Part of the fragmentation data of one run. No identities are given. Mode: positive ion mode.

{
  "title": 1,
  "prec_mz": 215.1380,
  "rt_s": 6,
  "masses": [54.940,60.047,69.962,85.039,89.038,98.981,112.922,113.950,114.055,128.092,131.080,131.960,154.931,154.977,156.085,172.943,173.082,173.102,173.130,174.011,180.065,187.141,196.934,198.129,215.142],
  "heights": [7,1,8,6,9,4,14,100,4,10,15,17,31,59,2,18,7,2,38,15,5,6,2,18,56]
}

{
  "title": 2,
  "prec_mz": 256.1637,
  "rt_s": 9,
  "masses": [59.067,84.083,85.042,87.057,101.106,105.034,113.032,113.951,113.993,117.090,127.051,127.086,133.086,154.088,154.977,155.043,157.098,163.076,173.096,193.122,196.002,197.085,197.131,214.082,214.150,239.097,239.136,256.166],
  "heights": [6,14,22,5,7,23,9,30,4,5,6,40,11,5,38,5,13,67,5,5,13,6,20,5,25,6,100,77]
}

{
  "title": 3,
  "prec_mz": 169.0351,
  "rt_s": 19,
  "masses": [70.035,96.015,141.037,151.036,152.009],
  "heights": [26,30,85,100,38]
}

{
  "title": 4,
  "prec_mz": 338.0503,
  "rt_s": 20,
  "masses": [71.039,73.037,88.064,90.062,105.091,124.040,126.035,141.066,143.064,177.043,179.040,194.071,196.067,221.104,230.045,232.044,249.072,265.093,266.106,283.030,283.049,285.047,288.027,293.080,293.092,302.025,336.057,338.048],
  "heights": [19,4,21,4,5,3,1,4,1,92,100,6,7,2,5,15,1,7,3,1,5,20,4,1,5,2,1,11]
}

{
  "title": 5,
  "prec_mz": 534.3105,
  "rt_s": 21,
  "masses": [59.050,89.061,133.090,177.113,198.085,198.096,221.136,235.100,265.172,282.142,299.148,338.052,341.226,355.042,365.020,444.064,474.160,498.037,498.103,516.167,516.189,516.204,516.242,517.179,517.292,517.327,517.348,534.311],
  "heights": [4,12,6,11,4,12,4,5,9,5,4,11,4,6,6,5,5,3,3,6,5,6,3,29,38,24,5,100]
}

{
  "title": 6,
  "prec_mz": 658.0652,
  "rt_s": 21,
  "masses": [112.895,114.893,136.938,218.947,220.938,270.823,272.821,276.904,278.899,292.877,294.871,300.945,302.748,314.016,329.976,398.922,427.953,448.979,478.050,480.920,493.788,501.868,526.523,546.962,559.849,575.976,576.133,597.893],
  "heights": [94,83,53,28,32,31,25,29,25,83,100,29,27,36,28,38,28,39,30,35,44,26,28,28,63,60,44,50]
}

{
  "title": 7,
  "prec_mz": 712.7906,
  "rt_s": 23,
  "masses": [112.897,114.892,136.941,234.917,236.917,268.827,270.830,292.876,294.873,316.922,318.918,332.890,334.896,416.892,450.803,514.877,516.668,516.833,516.861,516.880,532.804,532.828,548.778,554.867,612.853,614.851,630.775,712.791],
  "heights": [23,19,24,29,33,21,30,45,52,30,21,32,21,18,25,21,18,17,19,22,38,20,30,16,33,47,20,100]
}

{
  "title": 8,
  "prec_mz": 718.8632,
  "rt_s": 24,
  "masses": [112.897,136.939,218.941,234.917,268.829,276.902,292.875,292.999,294.869,300.944,308.849,316.918,332.893,390.847,424.758,440.735,456.885,464.780,472.856,522.738,538.712,538.884,554.861,562.771,562.933,620.715,620.887,718.868],
  "heights": [16,25,22,21,23,26,88,12,13,19,13,34,14,15,17,25,29,22,14,22,19,37,32,13,23,20,15,100]
}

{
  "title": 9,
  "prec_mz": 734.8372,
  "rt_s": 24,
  "masses": [112.896,136.940,218.944,234.915,276.904,284.799,292.876,292.999,300.948,308.850,316.919,332.891,358.734,374.881,440.918,456.719,456.880,464.784,472.850,472.979,480.920,538.882,554.855,570.828,578.903,636.700,636.860,734.835],
  "heights": [10,9,9,10,15,5,60,11,10,9,16,8,6,8,5,6,27,5,22,6,5,13,35,13,14,5,29,100]
}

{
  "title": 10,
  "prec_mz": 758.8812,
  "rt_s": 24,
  "masses": [136.940,218.943,234.918,268.829,284.802,292.876,300.946,308.848,316.919,332.897,382.949,398.924,414.897,464.784,464.939,464.956,480.754,480.924,496.897,562.760,562.929,578.733,578.898,594.875,660.741,660.906,676.880,758.879],
  "heights": [17,23,17,4,5,13,39,11,69,12,8,26,11,12,4,7,6,54,30,18,28,11,68,22,7,29,4,100]
}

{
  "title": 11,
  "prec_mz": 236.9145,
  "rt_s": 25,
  "masses": [136.940,138.938,176.872,236.914],
  "heights": [53,100,1,36]
}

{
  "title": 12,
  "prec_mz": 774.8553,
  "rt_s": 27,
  "masses": [136.937,160.910,176.875,218.942,234.921,283.046,316.920,316.937,332.898,340.873,368.797,398.920,414.888,425.130,480.763,480.903,480.923,496.901,512.887,578.819,578.896,578.932,594.844,594.879,676.779,676.871,712.463,714.810],
  "heights": [11,20,13,32,16,18,96,22,32,6,7,28,7,7,11,11,11,27,8,25,74,13,9,100,18,32,14,23]
}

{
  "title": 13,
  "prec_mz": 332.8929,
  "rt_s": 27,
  "masses": [136.941,176.870,234.918,332.894],
  "heights": [100,6,83,35]
}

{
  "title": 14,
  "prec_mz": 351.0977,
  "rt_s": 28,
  "masses": [112.896,136.939,144.934,176.877,186.996,202.972,251.099,252.921,253.086,267.071,267.175,268.171,269.008,269.066,269.113,269.137,283.048,291.028,291.084,291.102,293.134,294.167,351.100],
  "heights": [4,3,1,5,9,2,4,1,14,1,3,6,7,4,3,3,7,4,2,11,2,9,100]
}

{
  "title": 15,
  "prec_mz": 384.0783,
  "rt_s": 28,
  "masses": [107.073,136.040,136.942,138.055,139.009,153.079,167.003,182.027,200.039,233.982,236.016,280.961,284.016,286.057,293.980,302.026,323.947,337.971,339.979,346.022,365.968,366.061,384.079],
  "heights": [6,7,3,49,3,13,2,3,64,4,3,4,3,3,47,9,2,30,16,20,5,3,100]
}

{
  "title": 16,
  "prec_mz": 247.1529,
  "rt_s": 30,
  "masses": [55.020,55.027,62.962,81.069,113.060,115.052,121.001,131.071,145.107,161.141,164.993,165.004,198.120,203.005,212.172,230.149,230.159],
  "heights": [26,8,3,3,100,4,53,12,4,18,7,5,5,30,11,58,41]
}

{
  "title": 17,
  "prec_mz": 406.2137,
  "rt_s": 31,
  "masses": [105.069,106.073,107.078,115.123,121.065,122.068,123.069,129.053,147.062,196.037,214.054,242.008,245.081,256.024,258.040,267.118,268.127,269.126,282.105,284.016,285.996,302.028,324.099,328.005,346.018,361.960,389.185,406.212],
  "heights": [16,10,2,2,9,7,2,2,2,2,6,2,2,3,3,2,3,6,3,8,2,13,3,2,100,3,88,29]
}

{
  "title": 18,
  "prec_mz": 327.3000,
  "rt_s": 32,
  "masses": [59.068,80.976,83.089,88.074,88.114,98.985,100.112,152.061,153.069,168.059,174.992,175.001,200.149,215.022,215.030,228.088,228.194,230.245,233.032,250.989,251.003,251.043,267.071,267.101,267.174,285.075,292.189,327.299],
  "heights": [4,4,10,4,9,72,100,18,5,4,48,7,4,12,8,6,17,5,8,10,34,6,8,4,7,5,3,57]
}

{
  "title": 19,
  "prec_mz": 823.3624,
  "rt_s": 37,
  "masses": [409.161,425.135,437.192,453.164,823.362],
  "heights": [23,2,100,3,30]
}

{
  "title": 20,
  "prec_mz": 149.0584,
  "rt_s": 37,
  "masses": [50.020,51.028,51.045,65.042,77.040,93.030,93.037,105.035,121.030,149.061],
  "heights": [3,6,1,4,40,1,1,49,5,100]
}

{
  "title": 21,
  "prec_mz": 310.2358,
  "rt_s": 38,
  "masses": [59.052,109.101,116.055,119.086,127.083,143.112,149.031,149.097,161.134,191.109,215.175,225.194,227.070,227.138,231.176,240.172,250.152,250.178,257.184,265.173,265.194,268.179,275.199,292.227,293.170,293.210,293.229,310.234],
  "heights": [5,3,3,7,5,3,3,4,4,3,3,3,3,3,3,6,3,82,4,9,3,6,6,3,23,4,3,100]
}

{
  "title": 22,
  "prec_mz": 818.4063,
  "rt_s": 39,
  "masses": [119.086,135.080,281.142,387.180,387.212,397.195,404.203,404.229,415.214,432.237,818.400],
  "heights": [10,5,13,16,4,4,13,2,100,56,11]
}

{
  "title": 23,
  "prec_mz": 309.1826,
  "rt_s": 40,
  "masses": [84.082,88.113,91.056,112.054,127.090,226.151,249.177],
  "heights": [52,18,36,100,64,57,30]
}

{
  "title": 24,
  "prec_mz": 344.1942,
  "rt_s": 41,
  "masses": [59.062,80.973,85.029,88.114,98.984,100.113,151.052,152.059,171.079,174.992,201.055,215.023,228.090,233.041,249.188,250.997,251.045,263.237,285.208,285.244,286.142,291.223,309.243,327.004,327.078,327.205,327.230,344.195],
  "heights": [24,2,10,2,27,3,4,4,2,19,10,4,2,2,3,18,2,2,14,2,24,4,13,43,100,3,2,39]
}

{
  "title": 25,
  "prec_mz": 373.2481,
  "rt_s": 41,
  "masses": [59.063,88.076,88.112,115.052,135.046,139.122,143.042,171.044,173.064,201.054,271.938,286.143,313.172,341.161,355.148,356.110,373.248],
  "heights": [31,2,54,1,3,2,3,4,3,31,8,100,1,1,2,2,36]
}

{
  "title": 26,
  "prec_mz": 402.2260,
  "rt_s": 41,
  "masses": [70.067,74.097,88.077,88.113,100.108,119.046,293.221,321.211,341.960,367.175,385.160,402.228],
  "heights": [2,3,63,100,3,3,1,1,3,5,6,69]
}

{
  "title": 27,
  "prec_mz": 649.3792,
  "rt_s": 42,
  "masses": [86.098,235.180,299.139,335.162,335.195,337.103,338.111,437.199,453.162,587.170,589.141,589.352,613.221,649.381],
  "heights": [3,100,1,1,2,4,3,3,4,2,2,2,1,19]
}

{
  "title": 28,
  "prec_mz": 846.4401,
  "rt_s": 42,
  "masses": [119.086,135.079,281.139,295.114,397.202,415.210,432.237,846.440],
  "heights": [10,3,6,1,2,100,46,29]
}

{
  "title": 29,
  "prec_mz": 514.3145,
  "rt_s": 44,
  "masses": [55.058,83.087,100.113,119.086,135.081,281.140,295.117,397.200,415.211,512.674,514.316],
  "heights": [1,2,21,13,3,2,1,1,26,1,100]
}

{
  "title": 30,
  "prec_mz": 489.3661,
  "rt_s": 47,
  "masses": [59.063,74.100,75.102,102.127,131.083,213.160,261.119,262.986,264.237,267.203,281.007,282.238,323.173,337.206,368.986,377.287,385.239,389.271,393.203,406.250,416.224,429.006,429.028,429.226,431.241,471.352,472.230,472.352],
  "heights": [26,37,9,22,8,16,14,14,14,14,18,12,15,16,25,12,34,13,17,17,29,56,13,56,13,100,9,20]
}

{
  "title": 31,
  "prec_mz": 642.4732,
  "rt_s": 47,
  "masses": [228.153,228.268,230.246,256.304,295.236,327.113,346.022,353.234,525.441,553.430,582.260,589.434,598.249,607.441,607.466,624.431,625.462],
  "heights": [2,100,2,1,1,1,2,2,2,5,2,2,1,1,6,2,1]
}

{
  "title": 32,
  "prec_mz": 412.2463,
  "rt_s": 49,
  "masses": [55.057,83.087,88.077,88.112,100.113,101.117,102.128,112.071,141.070,165.107,169.063,196.118,200.077,227.071,228.071,262.047,312.158,313.154,313.164,313.182,354.245,359.262,363.272,395.285,395.299,412.244],
  "heights": [3,6,2,3,96,1,1,1,2,2,3,1,1,5,2,1,10,9,14,2,3,3,3,4,4,100]
}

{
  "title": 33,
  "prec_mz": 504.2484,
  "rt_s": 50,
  "masses": [100.114,191.184,228.275,253.961,253.974,295.997,297.230,337.973,339.979,383.967,407.344,443.985,461.987,504.246],
  "heights": [23,5,8,10,11,23,5,5,13,60,16,100,10,58]
}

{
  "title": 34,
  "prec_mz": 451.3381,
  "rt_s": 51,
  "masses": [119.089,120.087,120.097,351.199,391.137,433.334,434.181],
  "heights": [8,4,8,26,28,51,100]
}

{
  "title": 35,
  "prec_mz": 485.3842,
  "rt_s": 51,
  "masses": [59.065,100.113,143.157,155.124,230.246,263.239,279.225,280.239,291.231,317.247,318.250,334.235,350.284,390.334,396.331,404.363,413.353,414.341,425.039,431.348,431.367,432.347,449.360,450.354,450.372,467.304,467.363,468.376],
  "heights": [7,21,9,6,9,12,15,6,7,7,7,9,10,13,8,65,8,44,11,16,8,100,58,29,46,8,51,62]
}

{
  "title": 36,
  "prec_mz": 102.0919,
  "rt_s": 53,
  "masses": [56.060,57.075,58.068,59.902,60.048,60.083,72.083,74.098,102.093],
  "heights": [1,1,12,2,100,16,2,7,93]
}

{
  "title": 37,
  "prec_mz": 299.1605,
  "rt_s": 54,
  "masses": [88.109,96.949,130.938,145.098,153.017,158.998,187.005,198.079,223.114,239.128,239.140,243.065,281.244,282.210,299.161],
  "heights": [2,2,10,2,3,1,15,3,2,2,6,7,12,1,100]
}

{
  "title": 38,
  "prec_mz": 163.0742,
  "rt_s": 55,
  "masses": [51.027,77.042,102.969,103.956,105.035,163.075],
  "heights": [12,60,1,1,93,100]
}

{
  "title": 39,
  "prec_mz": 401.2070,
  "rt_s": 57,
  "masses": [59.063,70.069,88.078,88.114,89.081,89.115,214.953,278.923,296.958,302.166,340.993,341.080,341.101,401.208],
  "heights": [56,2,32,44,7,15,4,1,18,1,3,3,9,100]
}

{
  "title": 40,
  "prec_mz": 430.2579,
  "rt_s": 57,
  "masses": [88.077,88.114,100.113,102.128,115.078,118.126,245.220,281.256,331.229,413.240,430.252],
  "heights": [42,100,8,5,6,4,3,14,2,2,94]
}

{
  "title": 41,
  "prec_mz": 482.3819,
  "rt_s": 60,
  "masses": [100.113,119.087,163.111,184.079,243.205,255.212,279.233,283.186,283.198,289.214,293.240,305.205,305.249,329.245,383.333,387.335,393.324,401.336,403.344,411.317,429.331,429.349,437.380,447.349,465.317,465.351,465.369,482.377],
  "heights": [4,4,4,5,6,4,25,6,5,6,9,5,6,4,6,11,6,39,3,21,41,15,7,100,4,46,27,62]
}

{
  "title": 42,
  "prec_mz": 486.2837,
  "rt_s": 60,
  "masses": [100.114,387.180,391.283,401.142,415.345,415.361,426.086,433.365,451.344,451.380,469.181,469.358,469.386,486.287],
  "heights": [25,13,3,2,11,6,5,17,3,12,4,2,26,100]
}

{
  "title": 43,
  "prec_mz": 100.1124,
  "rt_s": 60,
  "masses": [53.042,55.058,83.088,100.114],
  "heights": [4,100,67,60]
}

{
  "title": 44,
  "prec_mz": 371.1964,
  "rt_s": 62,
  "masses": [59.063,59.089,100.114,129.054,251.017,289.154,293.174,310.014,339.068,371.193],
  "heights": [100,1,1,1,1,12,2,2,1,76]
}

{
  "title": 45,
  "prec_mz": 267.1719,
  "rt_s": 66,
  "masses": [57.072,80.975,98.986,155.047,211.110,267.173],
  "heights": [2,7,100,16,18,21]
}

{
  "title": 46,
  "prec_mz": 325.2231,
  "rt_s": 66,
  "masses": [59.063,88.117,104.999,125.066,139.010,149.029,150.030,155.048,161.071,180.179,182.130,206.091,223.149,265.057,265.144,308.127,308.171],
  "heights": [100,16,3,11,16,12,12,17,13,7,14,5,10,22,73,6,12]
}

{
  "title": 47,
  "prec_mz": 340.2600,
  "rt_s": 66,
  "masses": [74.098,84.081,98.985,100.111,155.053,211.105,267.168,305.251,323.233,340.264],
  "heights": [100,5,9,5,2,11,8,9,2,77]
}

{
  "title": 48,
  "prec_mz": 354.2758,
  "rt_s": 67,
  "masses": [88.077,88.113,98.985,155.044,211.108,267.172,354.276],
  "heights": [11,100,5,2,3,7,55]
}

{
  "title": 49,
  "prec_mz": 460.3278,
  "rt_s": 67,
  "masses": [83.089,100.113,157.109,209.122,415.208,425.333,443.331,460.327],
  "heights": [21,50,5,22,8,32,16,100]
}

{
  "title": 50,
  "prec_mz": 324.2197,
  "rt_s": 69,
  "masses": [57.073,84.087,109.099,127.082,137.100,139.016,149.025,165.068,170.065,181.061,205.082,205.094,223.112,223.152,240.145,243.207,263.987,264.167,279.087,279.157,282.176,289.224,307.188,307.224,324.224],
  "heights": [7,11,8,2,4,4,91,5,10,15,26,25,48,6,6,3,6,9,23,100,44,6,38,32,37]
}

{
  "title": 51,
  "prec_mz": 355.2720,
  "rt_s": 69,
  "masses": [59.069,83.079,88.076,88.083,88.113,89.084,89.115,98.979,98.986,139.074,155.043,166.074,179.084,199.069,211.008,212.110,212.141,234.904,242.101,247.094,255.133,267.164,268.171,294.978,299.154,337.233,338.128,355.267],
  "heights": [2,4,5,2,100,6,44,2,7,3,3,3,3,9,2,3,3,10,4,4,16,6,5,4,7,4,1,15]
}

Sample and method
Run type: pooled QC
Method: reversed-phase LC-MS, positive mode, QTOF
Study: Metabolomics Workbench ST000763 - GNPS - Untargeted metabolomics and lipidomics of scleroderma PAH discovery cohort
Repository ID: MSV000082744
